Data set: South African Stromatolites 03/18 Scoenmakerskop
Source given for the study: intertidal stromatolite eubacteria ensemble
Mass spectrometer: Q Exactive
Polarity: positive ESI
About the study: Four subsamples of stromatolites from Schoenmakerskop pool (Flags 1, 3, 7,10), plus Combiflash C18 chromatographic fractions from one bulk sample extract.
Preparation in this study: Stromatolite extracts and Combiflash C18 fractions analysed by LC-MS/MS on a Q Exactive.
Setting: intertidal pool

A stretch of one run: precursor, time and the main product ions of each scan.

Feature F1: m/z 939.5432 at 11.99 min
513.1746 = 9, 514.1765 = 11, 525.2136 = 23, 526.2174 = 26, 555.1874 = 13, 556.1900 = 17, 601.2294 = 55, 602.2324 = 100, 629.2266 = 38, 661.2612 = 9

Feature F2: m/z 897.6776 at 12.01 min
81.0700 = 2, 95.0856 = 2, 137.0596 = 7, 249.1487 = 3, 267.1592 = 3, 321.1676 = 64, 361.1991 = 4, 615.4233 = 15, 641.4388 = 19, 897.6794 = 100

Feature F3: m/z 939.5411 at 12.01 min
513.1776 = 8, 525.2148 = 18, 526.2169 = 29, 555.1888 = 11, 556.1893 = 21, 601.2301 = 51, 602.2330 = 100, 629.2279 = 39, 661.2504 = 13, 939.5441 = 13

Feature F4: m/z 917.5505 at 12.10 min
460.2301 = 21, 485.2352 = 15, 515.2427 = 21, 531.2399 = 62, 551.2655 = 12, 559.2353 = 24, 579.2575 = 11, 591.2608 = 100, 639.2686 = 35, 917.5634 = 20

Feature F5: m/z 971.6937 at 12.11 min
81.0701 = 3, 91.9025 = 3, 93.0700 = 4, 107.0856 = 4, 137.0598 = 8, 267.1598 = 3, 321.1676 = 78, 361.1995 = 6, 665.4388 = 47, 971.6941 = 100

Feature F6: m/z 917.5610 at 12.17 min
460.2259 = 15, 503.2446 = 14, 515.2448 = 18, 531.2405 = 52, 559.2352 = 20, 579.2578 = 25, 591.2603 = 100, 607.2523 = 14, 639.2762 = 42, 917.5705 = 22

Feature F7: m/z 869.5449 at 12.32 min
321.1664 = 3, 487.2490 = 5, 531.2391 = 14, 532.2484 = 4, 591.2605 = 100, 869.5408 = 47

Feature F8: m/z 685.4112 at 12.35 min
85.1012 = 23, 172.8914 = 28, 184.9448 = 5, 186.9075 = 14, 188.8870 = 11, 246.9287 = 58, 264.9395 = 12, 457.1636 = 100, 475.1735 = 10, 685.4188 = 6

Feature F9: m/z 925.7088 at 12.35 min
91.9022 = 6, 91.9072 = 5, 321.1651 = 7, 349.1993 = 32, 553.2190 = 12, 615.1339 = 5, 643.4579 = 7, 647.2516 = 9, 669.4698 = 13, 925.7068 = 100

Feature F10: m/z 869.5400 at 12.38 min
91.9047 = 5, 251.2421 = 3, 487.2502 = 5, 531.2386 = 15, 532.2445 = 4, 591.2603 = 100, 613.4102 = 4, 747.9890 = 3, 822.3864 = 3, 869.5370 = 47

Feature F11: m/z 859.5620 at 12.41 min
109.1013 = 8, 476.2193 = 18, 521.2542 = 16, 549.2494 = 100, 550.2576 = 11, 553.2812 = 55, 580.2673 = 17, 581.2772 = 82, 827.5502 = 13, 859.5585 = 78

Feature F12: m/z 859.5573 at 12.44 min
476.2198 = 18, 477.2689 = 7, 503.2424 = 8, 521.2551 = 23, 549.2495 = 87, 550.2581 = 12, 553.2811 = 58, 580.2679 = 18, 581.2761 = 96, 859.5652 = 100

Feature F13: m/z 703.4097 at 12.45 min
91.9035 = 5, 271.1642 = 11, 341.2430 = 100, 567.4363 = 78, 635.4219 = 3

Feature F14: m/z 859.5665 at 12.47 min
476.2203 = 13, 477.2670 = 8, 489.2276 = 7, 503.2482 = 7, 521.2571 = 26, 549.2496 = 100, 553.2811 = 55, 580.2645 = 18, 581.2764 = 84, 859.5654 = 93

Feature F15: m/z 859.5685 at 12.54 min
476.2177 = 14, 503.2433 = 7, 521.2563 = 23, 549.2502 = 85, 550.2590 = 14, 551.2614 = 6, 553.2814 = 62, 580.2702 = 18, 581.2759 = 98, 859.5669 = 100

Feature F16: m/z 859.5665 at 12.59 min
476.2185 = 17, 477.2639 = 7, 521.2568 = 19, 549.2498 = 92, 550.2600 = 10, 552.2715 = 7, 553.2817 = 61, 580.2676 = 18, 581.2762 = 100, 859.5638 = 97

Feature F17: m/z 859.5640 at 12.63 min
476.2214 = 17, 477.2660 = 14, 521.2542 = 20, 549.2508 = 88, 550.2573 = 7, 552.2751 = 10, 553.2803 = 60, 580.2682 = 12, 581.2755 = 95, 859.5622 = 100

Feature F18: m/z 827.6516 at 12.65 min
291.1933 = 16, 341.2426 = 14, 507.2746 = 5, 534.2637 = 9, 535.2706 = 50, 557.4166 = 11, 559.4348 = 8, 599.4303 = 10, 623.4993 = 21, 827.6462 = 100

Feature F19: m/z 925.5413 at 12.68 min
91.9041 = 9, 412.9145 = 5, 524.1771 = 6, 535.2108 = 16, 553.2209 = 40, 565.7215 = 5, 597.2135 = 23, 629.2374 = 20, 647.2484 = 100, 925.5410 = 57

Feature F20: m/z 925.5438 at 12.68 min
91.9062 = 9, 138.9247 = 5, 321.1691 = 5, 524.1788 = 6, 535.2105 = 11, 553.2221 = 36, 597.2061 = 19, 629.2339 = 18, 647.2466 = 100, 925.5385 = 49

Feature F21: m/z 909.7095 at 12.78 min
81.0701 = 6, 91.9028 = 8, 121.1014 = 6, 319.2236 = 7, 613.4785 = 9, 631.2374 = 11, 653.4740 = 8, 841.6882 = 12, 874.0865 = 5, 909.7168 = 100

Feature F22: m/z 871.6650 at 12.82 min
121.1357 = 4, 125.0136 = 4, 152.9754 = 4, 292.3156 = 4, 307.1881 = 18, 601.4443 = 12, 613.8474 = 5, 615.4240 = 11, 654.1437 = 5, 871.6624 = 100

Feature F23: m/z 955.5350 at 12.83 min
91.9045 = 14, 103.0187 = 6, 171.9499 = 6, 196.0965 = 6, 468.2421 = 7, 589.2247 = 12, 620.0743 = 8, 645.2126 = 24, 677.2328 = 29, 955.5328 = 100

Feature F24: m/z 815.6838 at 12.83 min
95.0857 = 10, 199.9728 = 3, 204.7572 = 4, 293.2090 = 14, 537.2485 = 8, 559.4293 = 8, 587.4666 = 21, 626.8941 = 4, 747.6278 = 4, 815.6768 = 100

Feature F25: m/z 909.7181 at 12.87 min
266.0271 = 5, 319.2260 = 8, 359.2550 = 5, 365.7026 = 5, 613.4780 = 22, 631.2341 = 11, 653.4739 = 12, 773.6198 = 6, 841.6893 = 6, 909.7133 = 100

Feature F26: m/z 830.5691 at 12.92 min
91.9043 = 7, 437.2306 = 11, 479.2444 = 52, 481.2198 = 6, 495.2370 = 6, 523.2358 = 26, 536.2715 = 8, 551.2632 = 8, 552.2734 = 71, 830.5648 = 100

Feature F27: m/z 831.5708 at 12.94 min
91.9012 = 4, 91.9063 = 6, 437.2339 = 5, 479.2451 = 29, 480.2475 = 19, 523.2310 = 17, 524.2377 = 11, 552.2723 = 100, 553.2780 = 48, 831.5658 = 57

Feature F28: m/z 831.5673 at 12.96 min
437.2336 = 6, 438.2379 = 5, 479.2426 = 22, 480.2477 = 17, 510.2610 = 6, 523.2341 = 20, 524.2405 = 8, 552.2733 = 100, 553.2786 = 48, 831.5620 = 63

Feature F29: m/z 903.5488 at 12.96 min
91.9046 = 6, 473.2328 = 7, 501.2275 = 6, 531.2376 = 13, 547.2332 = 60, 575.2320 = 16, 578.4435 = 5, 607.2549 = 100, 624.2623 = 7, 625.2654 = 23

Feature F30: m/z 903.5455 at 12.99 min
81.0705 = 6, 234.9060 = 5, 519.2407 = 18, 531.2342 = 8, 547.2340 = 50, 565.2614 = 5, 575.2308 = 14, 607.2558 = 100, 625.2641 = 34, 805.2726 = 6

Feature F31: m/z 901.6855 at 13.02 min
91.9035 = 5, 485.2357 = 4, 494.7043 = 2, 503.2466 = 4, 503.5611 = 3, 772.3387 = 2, 823.5168 = 16, 851.5159 = 12, 883.5377 = 17, 901.6805 = 100

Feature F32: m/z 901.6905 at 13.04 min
137.8871 = 2, 167.0795 = 2, 473.2321 = 4, 485.2400 = 3, 503.2487 = 3, 632.6647 = 2, 823.5136 = 21, 851.5101 = 14, 883.5377 = 17, 901.6809 = 100

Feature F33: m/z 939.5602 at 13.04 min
497.2330 = 15, 501.2264 = 41, 515.2414 = 15, 553.2223 = 25, 557.2534 = 31, 573.2475 = 100, 574.2585 = 13, 629.2371 = 56, 661.2637 = 63, 939.5588 = 80

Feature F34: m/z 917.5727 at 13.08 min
479.2457 = 8, 493.2607 = 4, 537.2455 = 7, 547.2347 = 3, 551.2656 = 100, 552.2728 = 23, 579.2602 = 4, 607.2578 = 5, 639.2819 = 19, 830.5694 = 6

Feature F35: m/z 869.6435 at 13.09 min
81.0701 = 4, 136.0083 = 4, 137.0598 = 8, 147.1177 = 4, 278.2007 = 3, 293.1360 = 70, 333.1685 = 4, 587.3896 = 9, 613.4086 = 21, 869.6454 = 100

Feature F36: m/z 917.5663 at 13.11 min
479.2430 = 9, 493.2601 = 4, 537.2458 = 4, 551.2653 = 100, 552.2728 = 20, 579.2597 = 5, 607.2571 = 5, 639.2827 = 17, 830.5671 = 4, 917.5768 = 8

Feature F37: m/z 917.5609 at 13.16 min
91.9056 = 3, 479.2430 = 8, 537.2517 = 4, 547.2308 = 4, 551.2656 = 100, 552.2739 = 24, 579.2599 = 5, 607.2579 = 7, 639.2830 = 19, 830.5677 = 4

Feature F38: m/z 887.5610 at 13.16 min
503.2447 = 22, 515.2441 = 11, 521.2582 = 11, 531.2393 = 26, 549.2499 = 24, 559.2339 = 12, 591.2604 = 35, 608.2634 = 20, 609.2709 = 100, 887.5660 = 34

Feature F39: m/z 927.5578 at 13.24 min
512.2184 = 4, 555.2366 = 54, 573.2472 = 8, 589.2421 = 13, 599.2256 = 32, 606.2097 = 3, 617.2342 = 3, 631.2561 = 13, 649.2632 = 100, 927.5603 = 57

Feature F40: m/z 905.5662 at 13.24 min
503.2462 = 16, 521.2529 = 12, 533.2538 = 22, 549.2495 = 100, 565.2454 = 18, 566.2498 = 38, 577.2445 = 76, 609.2697 = 38, 625.2667 = 19, 626.2713 = 64

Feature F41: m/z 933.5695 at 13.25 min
460.2269 = 22, 518.2309 = 65, 545.2581 = 25, 549.2504 = 24, 577.2811 = 100, 604.2656 = 17, 605.2721 = 21, 636.2937 = 50, 901.5490 = 23, 933.5666 = 62

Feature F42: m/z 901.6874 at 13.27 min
91.9049 = 7, 95.0855 = 3, 137.8805 = 3, 189.1095 = 3, 529.2181 = 4, 572.6270 = 3, 823.5093 = 14, 851.5108 = 5, 883.5607 = 6, 901.6843 = 100

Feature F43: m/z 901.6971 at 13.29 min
91.9020 = 5, 91.9069 = 5, 459.2180 = 7, 485.2300 = 8, 503.2443 = 15, 515.2484 = 5, 823.5114 = 8, 851.5093 = 9, 883.5276 = 7, 901.6908 = 100

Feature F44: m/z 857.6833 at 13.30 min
91.9035 = 6, 95.0855 = 4, 119.0182 = 4, 307.1883 = 23, 374.0402 = 4, 552.5204 = 3, 581.2757 = 8, 601.4430 = 17, 655.3474 = 3, 857.6777 = 100

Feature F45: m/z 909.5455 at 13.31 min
537.2266 = 23, 543.2779 = 5, 555.2325 = 26, 571.2288 = 5, 581.2164 = 56, 587.2659 = 12, 599.2203 = 6, 613.2401 = 8, 631.2528 = 100, 909.5447 = 61

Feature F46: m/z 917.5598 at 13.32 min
500.2208 = 11, 530.2282 = 9, 545.2526 = 10, 551.2651 = 33, 561.2501 = 37, 589.2439 = 31, 621.2716 = 100, 623.2503 = 15, 639.2850 = 33, 899.5597 = 18

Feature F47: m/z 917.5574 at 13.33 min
515.2488 = 9, 519.2386 = 8, 545.2546 = 12, 551.2654 = 28, 561.2512 = 34, 589.2473 = 32, 621.2715 = 100, 623.2532 = 21, 639.2798 = 31, 899.5645 = 13

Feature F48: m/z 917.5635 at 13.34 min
500.2180 = 8, 530.2289 = 9, 545.2532 = 10, 551.2639 = 20, 561.2507 = 38, 589.2455 = 30, 621.2711 = 100, 623.2441 = 17, 639.2823 = 34, 899.5679 = 14

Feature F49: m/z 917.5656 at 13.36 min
500.2219 = 9, 530.2308 = 9, 545.2543 = 9, 551.2658 = 11, 561.2502 = 37, 589.2446 = 29, 621.2710 = 100, 623.2496 = 18, 639.2820 = 32, 899.5621 = 18

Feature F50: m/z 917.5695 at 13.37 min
500.2195 = 13, 518.2317 = 7, 545.2551 = 8, 551.2654 = 11, 561.2512 = 40, 589.2458 = 28, 621.2712 = 100, 623.2499 = 14, 639.2823 = 33, 899.5668 = 16

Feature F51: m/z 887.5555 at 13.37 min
475.2128 = 7, 503.2437 = 17, 515.2459 = 8, 531.2388 = 27, 548.2429 = 11, 549.2506 = 26, 559.2369 = 11, 591.2610 = 34, 608.2631 = 14, 609.2711 = 100

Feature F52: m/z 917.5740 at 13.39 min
500.2213 = 11, 545.2563 = 14, 551.2676 = 13, 561.2499 = 38, 589.2460 = 27, 621.2713 = 100, 623.2515 = 17, 638.2720 = 10, 639.2831 = 34, 899.5758 = 17

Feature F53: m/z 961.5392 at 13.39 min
510.2002 = 2, 538.2361 = 2, 539.2421 = 100, 560.2170 = 2, 561.2247 = 17, 605.2136 = 3, 615.2520 = 5, 619.2314 = 4, 893.5578 = 15, 915.5344 = 4

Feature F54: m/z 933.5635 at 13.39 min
485.2344 = 12, 545.2548 = 100, 567.2614 = 38, 568.2664 = 13, 573.2495 = 22, 605.2766 = 70, 655.2784 = 17, 659.2888 = 22, 691.3122 = 12, 933.5722 = 17

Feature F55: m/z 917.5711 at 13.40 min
530.2322 = 12, 545.2550 = 11, 551.2643 = 11, 561.2506 = 32, 589.2436 = 33, 621.2718 = 100, 623.2483 = 20, 638.2742 = 8, 639.2815 = 35, 899.5671 = 18

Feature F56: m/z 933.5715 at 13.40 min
91.9027 = 7, 485.2322 = 8, 545.2550 = 100, 567.2607 = 25, 573.2510 = 21, 605.2759 = 66, 655.2789 = 11, 659.2885 = 17, 691.3141 = 16, 933.5683 = 15

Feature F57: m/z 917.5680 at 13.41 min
500.2221 = 8, 530.2303 = 9, 545.2551 = 10, 551.2645 = 8, 561.2516 = 32, 589.2444 = 26, 621.2708 = 100, 623.2498 = 22, 639.2819 = 34, 899.5606 = 14

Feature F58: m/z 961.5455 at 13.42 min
510.2037 = 2, 539.2419 = 100, 560.2173 = 3, 561.2231 = 15, 615.2599 = 6, 619.2297 = 4, 893.5558 = 16, 915.5319 = 5

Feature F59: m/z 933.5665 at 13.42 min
485.2340 = 10, 513.2253 = 6, 517.2612 = 7, 545.2552 = 100, 567.2537 = 7, 573.2498 = 21, 605.2758 = 72, 659.2863 = 26, 691.3155 = 20, 933.5703 = 15

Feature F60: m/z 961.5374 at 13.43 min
510.2037 = 3, 539.2419 = 100, 560.2200 = 2, 561.2238 = 17, 615.2587 = 5, 619.2323 = 4, 893.5570 = 15, 915.5383 = 5
